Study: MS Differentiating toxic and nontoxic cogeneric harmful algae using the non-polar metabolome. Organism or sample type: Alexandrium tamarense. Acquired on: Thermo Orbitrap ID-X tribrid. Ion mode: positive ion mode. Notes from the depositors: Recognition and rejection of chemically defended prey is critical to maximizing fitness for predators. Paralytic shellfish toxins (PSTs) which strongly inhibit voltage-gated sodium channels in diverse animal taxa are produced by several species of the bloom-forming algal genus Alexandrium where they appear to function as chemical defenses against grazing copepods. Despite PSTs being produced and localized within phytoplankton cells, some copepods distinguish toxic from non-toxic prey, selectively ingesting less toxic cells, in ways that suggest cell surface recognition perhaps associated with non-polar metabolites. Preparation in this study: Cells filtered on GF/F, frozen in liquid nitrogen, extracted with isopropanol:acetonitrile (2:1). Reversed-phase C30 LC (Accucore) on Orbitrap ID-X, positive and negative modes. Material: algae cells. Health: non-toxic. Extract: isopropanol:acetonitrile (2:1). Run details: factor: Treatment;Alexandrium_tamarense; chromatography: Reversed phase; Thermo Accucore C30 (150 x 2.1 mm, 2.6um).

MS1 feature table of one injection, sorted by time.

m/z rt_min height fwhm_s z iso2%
298.012 0.76 5.9e5 3 - -
533.340 0.76 5.3e5 4 2 -
585.288 0.76 5.0e5 3 - -
629.315 0.76 4.9e5 3 - -
960.595 0.76 4.7e5 4 1 -
324.973 0.76 3.9e5 2 - -
1004.621 0.76 3.5e5 4 - -
341.037 0.77 2.6e6 3 - -
371.228 0.77 2.5e6 3 1 -
842.532 0.77 2.0e6 4 1 -
495.278 0.77 1.5e6 3 - -
343.034 0.77 1.5e6 2 - -
200.165 0.77 1.3e6 4 1 -
415.254 0.77 1.2e6 4 1 -
583.330 0.77 1.2e6 2 - -
539.304 0.77 1.1e6 3 - -
245.067 0.77 1.0e6 2 - -
331.008 0.77 9.8e5 2 - -
365.157 0.77 9.5e5 3 - -
285.025 0.77 9.2e5 4 1 26
627.356 0.77 8.5e5 2 - -
333.005 0.77 7.7e5 2 - -
467.301 0.77 7.4e5 4 - -
195.061 0.77 7.0e5 7 - -
497.236 0.77 6.1e5 3 - -
671.383 0.77 5.4e5 2 - -
459.280 0.77 5.1e5 4 - -
294.170 0.77 4.8e5 5 - -
340.259 0.77 4.7e5 5 - -
541.262 0.77 4.7e5 3 - -
217.105 0.77 4.3e5 3 - -
321.131 0.77 4.0e5 2 - -
370.736 0.77 4.0e5 4 - -
673.341 0.77 3.9e5 3 - -
221.021 0.77 3.8e5 3 - -
568.296 0.77 3.2e5 5 - -
798.506 0.78 3.1e6 4 1 11
363.199 0.78 2.8e6 2 1 -
407.225 0.78 2.5e6 2 1 -
319.173 0.78 1.9e6 3 - -
451.251 0.78 1.8e6 2 - -
321.137 0.78 1.8e6 3 - -
239.149 0.78 1.6e6 3 - -
453.845 0.78 1.5e6 5 - -
352.066 0.78 1.2e6 3 1 -
701.494 0.78 1.1e6 3 1 -
886.558 0.78 9.4e5 4 1 -
408.270 0.78 9.1e5 4 2 -
416.285 0.78 8.3e5 4 1 -
555.278 0.78 7.9e5 3 - -
465.046 0.78 6.5e5 3 - -
173.448 0.78 6.4e5 3 - -
329.134 0.78 6.3e5 5 - -
599.304 0.78 5.6e5 3 - -
169.111 0.78 5.5e5 3 - -
195.123 0.78 4.7e5 4 - -
364.244 0.78 4.3e5 3 - -
284.207 0.78 4.3e5 3 - -
643.330 0.78 4.0e5 3 - -
930.584 0.78 3.8e5 4 1 -
592.390 0.78 3.1e5 5 - -
231.048 0.78 3.1e5 3 - -
379.173 0.79 2.2e6 2 - -
253.165 0.79 2.2e6 3 - -
216.123 0.79 2.1e6 4 1 -
423.199 0.79 2.0e6 2 1 -
467.225 0.79 1.4e6 3 - -
696.538 0.79 1.1e6 3 1 -
386.257 0.79 1.0e6 3 2 -
328.233 0.79 1.0e6 4 - -
207.186 0.79 1.0e6 3 - -
511.252 0.79 8.5e5 3 - -
335.147 0.79 7.3e5 3 - -
504.338 0.79 7.3e5 4 - -
430.283 0.79 7.1e5 3 2 -
452.296 0.79 6.6e5 3 - -
450.282 0.79 6.4e5 3 - -
548.364 0.79 4.5e5 4 - -
474.309 0.79 4.2e5 3 - -
332.129 0.79 4.0e5 3 - -
382.256 0.79 3.6e5 3 - -
258.097 0.79 3.6e5 3 - -
518.317 0.79 3.4e5 3 - -
430.301 0.80 1.5e6 3 1 -
429.269 0.80 8.7e5 3 - -
242.139 0.80 7.5e5 4 - -
518.353 0.80 7.1e5 3 - -
227.175 0.80 6.1e5 3 - -
173.449 0.80 5.6e5 4 - -
905.680 0.80 5.5e5 5 1 -
606.406 0.80 5.2e5 3 - -
562.380 0.80 4.8e5 3 - -
400.255 0.80 3.6e5 2 - -
473.296 0.80 3.6e5 3 - -
276.108 0.80 3.6e5 3 - -
172.097 0.80 3.2e5 4 - -
342.249 0.81 2.8e6 3 1 -
724.570 0.81 1.5e6 4 1 -
372.259 0.81 1.4e6 4 1 -
270.191 0.81 1.2e6 3 - -
386.269 0.81 1.0e6 4 - -
474.327 0.81 8.7e5 4 1 -
298.222 0.81 8.1e5 3 - -
460.312 0.81 6.1e5 6 - -
498.401 0.81 5.9e5 5 - -
233.201 0.81 5.8e5 3 - -
596.291 0.81 5.2e5 4 - -
166.065 0.81 5.1e5 6 - -
256.082 0.81 5.0e5 4 - -
332.170 0.81 4.7e5 4 - -
306.118 0.82 4.2e5 3 - -
230.139 0.82 3.7e5 3 - -
151.035 0.83 6.5e5 8 - -
381.210 0.83 4.4e5 3 - -
170.066 0.84 7.5e5 6 1 20
344.207 0.84 6.9e5 2 - -
768.365 0.84 4.7e5 4 1 -
286.165 0.84 3.1e5 4 - -
940.438 0.85 7.3e5 3 1 -
724.339 0.85 6.0e5 4 1 -
608.343 0.85 5.1e5 3 1 -
364.212 0.85 4.5e5 5 1 -
394.222 0.85 4.3e5 3 - -
400.233 0.85 4.0e5 6 1 -
412.285 0.85 4.0e5 4 - -
658.326 0.85 3.7e5 5 - -
356.243 0.85 3.7e5 3 - -
344.170 0.85 3.6e5 4 - -
414.245 0.85 3.3e5 3 - -
207.076 0.85 3.2e5 3 - -
422.238 0.85 1.1e6 3 1 31
394.207 0.85 7.9e5 3 1 13
896.412 0.85 6.9e5 3 1 -
251.185 0.85 5.6e5 4 - -
284.161 0.85 5.3e5 3 - -
239.128 0.85 5.1e5 4 - -
302.196 0.85 4.0e5 4 - -
610.359 0.85 4.0e5 8 1 -
239.103 0.85 3.8e5 3 - -
267.123 0.85 3.8e5 5 - -
346.222 0.85 3.5e5 3 - -
412.233 0.85 3.4e5 4 1 -
714.385 0.85 3.4e5 6 1 -
340.139 0.85 3.2e5 3 - -
360.238 0.85 3.1e5 7 - -
323.233 0.85 3.1e5 3 - -
426.212 0.85 3.0e5 3 - -
560.343 0.86 1.3e6 4 1 -
414.194 0.86 7.0e5 4 1 -
1112.511 0.86 5.3e5 4 - -
309.227 0.86 5.2e5 4 - -
417.223 0.86 5.2e5 4 - -
375.688 0.86 5.0e5 4 2 -
432.224 0.86 4.8e5 4 1 -
376.687 0.86 4.7e5 5 2 -
387.166 0.86 4.6e5 4 1 -
1068.485 0.86 4.0e5 4 1 -
249.112 0.86 3.3e5 4 - -
291.123 0.86 3.1e5 4 - -
730.380 0.86 3.1e5 6 1 -
566.281 0.87 9.0e5 4 1 -
594.312 0.87 7.0e5 4 1 -
459.252 0.87 3.4e5 3 1 -
382.696 0.88 6.9e5 5 2 -
1479.007 0.88 4.8e5 3 1 37
489.269 0.88 3.7e5 4 1 -
390.212 0.89 2.8e6 3 1 -
362.181 0.89 1.4e6 4 1 -
383.695 0.89 6.3e5 4 2 -
534.327 0.89 4.3e5 4 - -
171.149 0.90 2.6e6 3 1 -
345.154 0.90 1.5e6 4 1 19
351.180 0.90 7.5e5 4 1 -
738.354 0.90 6.2e5 4 1 -
181.122 0.90 5.6e5 7 1 -
275.139 0.90 5.4e5 3 - -
343.259 0.90 5.0e5 3 - -
766.386 0.90 4.9e5 4 1 -
226.180 0.90 3.6e5 4 - -
367.269 0.90 3.4e5 3 - -
336.228 0.90 3.3e5 4 - -
244.191 0.90 3.1e5 3 - -
345.272 0.91 1.2e6 3 1 -
237.149 0.91 8.7e5 4 - -
348.326 0.91 6.0e5 4 - -
384.296 0.91 4.5e5 3 - -
257.128 0.92 6.2e5 3 - -
376.233 0.92 5.0e5 4 1 -
396.238 0.92 4.6e5 4 1 -
354.984 0.92 3.5e5 3 - -
550.387 0.93 6.7e5 4 2 -
562.286 0.94 2.7e6 3 1 -
534.255 0.94 1.8e6 4 1 -
528.374 0.94 9.5e5 4 2 -
484.348 0.94 8.9e5 4 2 -
539.210 0.94 5.3e5 4 1 -
572.400 0.94 4.0e5 4 2 -
432.259 0.94 4.0e5 6 - -
346.310 0.94 3.2e5 5 - -
445.254 0.94 3.2e5 4 - -
